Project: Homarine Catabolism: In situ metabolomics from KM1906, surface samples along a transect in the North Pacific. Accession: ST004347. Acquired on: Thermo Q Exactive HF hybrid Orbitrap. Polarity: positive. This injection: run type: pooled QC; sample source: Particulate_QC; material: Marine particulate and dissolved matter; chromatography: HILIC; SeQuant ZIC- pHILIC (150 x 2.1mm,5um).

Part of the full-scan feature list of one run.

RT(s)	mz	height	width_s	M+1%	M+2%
733	112.051	2.2e5	19	-	-
734	217.068	2.4e5	14	-	-
736	285.144	1.3e6	14	-	-
736	527.159	2.8e5	23	19	-
737	276.119	4.1e5	13	11	-
740	98.985	3.1e5	22	-	-
740	173.021	2.3e5	19	-	-
741	176.067	2.5e5	11	-	-
742	247.129	4.0e5	11	12	-
745	130.050	3.1e5	82	-	-
745	201.035	3.7e5	31	-	-
747	365.106	1.1e6	33	14	-
749	360.150	3.8e5	23	15	-
750	377.146	3.5e6	12	1	2
750	372.190	2.2e6	12	-	-
750	376.142	4.7e5	13	-	-
750	233.113	3.7e5	10	10	-
750	371.187	3.3e5	11	-	-
755	173.031	3.2e5	11	-	-
756	277.139	7.8e5	12	13	-
757	439.142	3.0e6	13	17	4
758	338.090	3.7e5	10	13	-
760	434.187	5.1e5	11	17	-
764	223.075	2.2e5	11	9	-
765	62.061	1.4e6	68	3	-
767	275.171	1.2e6	17	11	-
767	262.151	7.2e5	13	9	-
768	234.145	3.0e5	28	11	-
769	128.954	3.7e5	25	-	-
771	88.076	2.8e5	10	-	-
773	303.178	3.0e6	15	11	-
773	335.074	2.2e5	11	12	-
774	289.162	4.0e5	15	12	9
776	417.150	3.2e5	10	24	-
777	128.954	3.6e5	4	-	-
777	204.134	3.1e5	21	11	-
777	88.076	2.8e5	11	5	-
778	261.156	3.3e6	13	10	1
778	232.141	9.0e5	22	9	-
782	276.156	2.4e5	14	16	-
785	304.162	7.2e5	14	12	-
792	88.076	2.7e5	47	-	-
801	522.203	3.2e5	28	25	6
802	527.159	4.4e5	27	20	-
806	403.135	1.4e6	11	18	4
807	289.162	2.2e5	14	12	-
815	128.954	4.2e5	46	-	-
822	75.056	3.1e5	190	-	-
823	369.051	3.2e5	18	-	-
824	164.921	2.8e5	5	-	-
825	142.939	4.6e5	5	-	-
825	262.888	3.1e5	5	-	-
832	60.045	4.3e5	220	-	-
832	265.004	3.6e5	61	-	-
834	460.983	1.1e6	16	-	-
834	252.977	3.8e5	32	-	-
834	462.978	2.5e5	12	-	-
835	133.028	2.8e7	23	-	-
835	248.022	1.5e7	18	0	9
835	593.004	8.5e6	15	13	23
835	478.010	7.9e6	16	5	17
835	363.016	7.8e6	17	-	-
835	707.998	6.7e6	14	20	27
835	230.995	4.3e6	18	-	-
835	822.991	3.3e6	13	32	34
835	765.495	1.5e6	12	-	-
835	135.024	1.4e6	22	-	-
835	650.501	1.4e6	13	63	18
835	766.493	1.2e6	12	39	8
835	575.977	1.2e6	16	7	24
835	365.011	9.6e5	17	-	-
835	535.507	8.4e5	12	40	-
835	345.989	4.8e5	14	-	-
835	690.971	3.6e5	13	-	-
835	765.995	3.6e5	11	52	-
835	708.497	3.0e5	10	48	-
835	116.002	2.9e5	19	-	-
835	651.001	2.4e5	11	55	-
835	134.027	2.3e5	18	-	-
835	823.491	2.2e5	15	-	-
836	232.991	4.0e5	19	-	-
836	364.013	2.8e5	16	-	-
836	249.020	2.6e5	20	-	-
836	135.032	2.4e5	23	-	-
841	137.983	5.9e5	37	-	-
841	482.965	2.4e5	29	-	-
853	124.087	2.9e5	17	-	-
862	124.087	2.5e5	23	-	-
863	83.061	5.8e5	428	-	-
887	148.061	3.8e5	53	-	-
920	215.081	3.6e5	87	-	-
933	60.065	6.7e5	143	-	-
933	60.058	2.3e5	25	-	-
936	367.094	2.1e6	107	-	-
938	60.058	2.2e5	7	10	-
939	309.041	4.0e5	132	-	-
939	124.087	2.4e5	78	-	-
947	262.888	3.3e5	108	-	-
952	142.939	5.1e5	129	-	-
953	189.160	4.4e5	23	11	-
964	124.087	2.3e5	21	-	-
978	164.921	2.9e5	107	-	-
987	124.087	2.2e5	10	-	-
987	100.076	2.2e5	60	-	-
988	88.076	2.7e5	42	-	-
996	88.076	2.6e5	8	-	-
1004	161.129	3.1e5	26	-	-
1012	92.037	3.5e5	35	-	-
1013	124.087	2.2e5	27	-	-
1020	128.954	5.1e5	72	-	-
1025	92.038	3.0e5	17	-	-
1046	104.071	1.1e6	448	-	-
1047	92.037	3.1e5	26	-	-
1059	88.076	3.2e5	93	-	-
1061	279.915	2.3e5	17	-	-
1062	257.933	5.3e6	14	-	-
1062	262.888	1.5e6	17	-	-
1062	284.870	6.7e5	19	-	-
1062	274.960	4.1e5	14	-	-
1062	519.815	3.0e5	11	-	-
1062	514.859	2.7e5	11	-	-
1062	124.087	2.2e5	23	-	-
1071	92.037	2.9e5	8	-	-
1073	130.086	6.3e5	22	7	-
1073	84.081	3.0e5	24	8	-
1074	147.113	1.3e6	22	8	-
1078	170.068	1.1e6	26	16	-
1098	337.899	2.9e5	15	-	-
1105	128.954	4.2e5	4	-	-
1107	175.119	1.4e7	33	-	-
1107	92.037	3.1e5	62	-	-
1110	176.122	9.8e5	32	-	-
1110	176.116	2.4e5	28	-	-
1113	184.130	2.4e5	30	-	-
1114	185.127	1.7e7	33	0	-
1115	184.124	7.0e5	32	-	-
1124	112.062	2.9e5	11	-	-
1124	95.050	2.5e5	79	11	12
1124	100.076	2.4e5	53	-	-
1128	124.087	2.3e5	74	8	-
1138	92.037	2.7e5	6	-	-
1144	92.037	2.6e5	5	-	-
1146	88.076	3.2e5	120	-	-
1147	92.037	2.9e5	31	-	-
1170	100.076	2.2e5	20	-	-
1174	124.087	2.3e5	41	-	-
1176	100.076	2.2e5	27	-	-
1177	95.050	2.7e5	12	-	-
1179	92.037	2.7e5	26	-	-
1188	95.050	2.6e5	24	-	-
1207	75.056	4.8e5	392	-	-
1237	60.045	6.3e5	405	-	-
1246	95.050	3.0e5	75	-	-
1255	100.076	2.3e5	13	-	-
1286	95.050	3.3e5	15	-	-
1294	62.983	2.4e5	234	-	-
1294	100.076	2.3e5	22	9	-
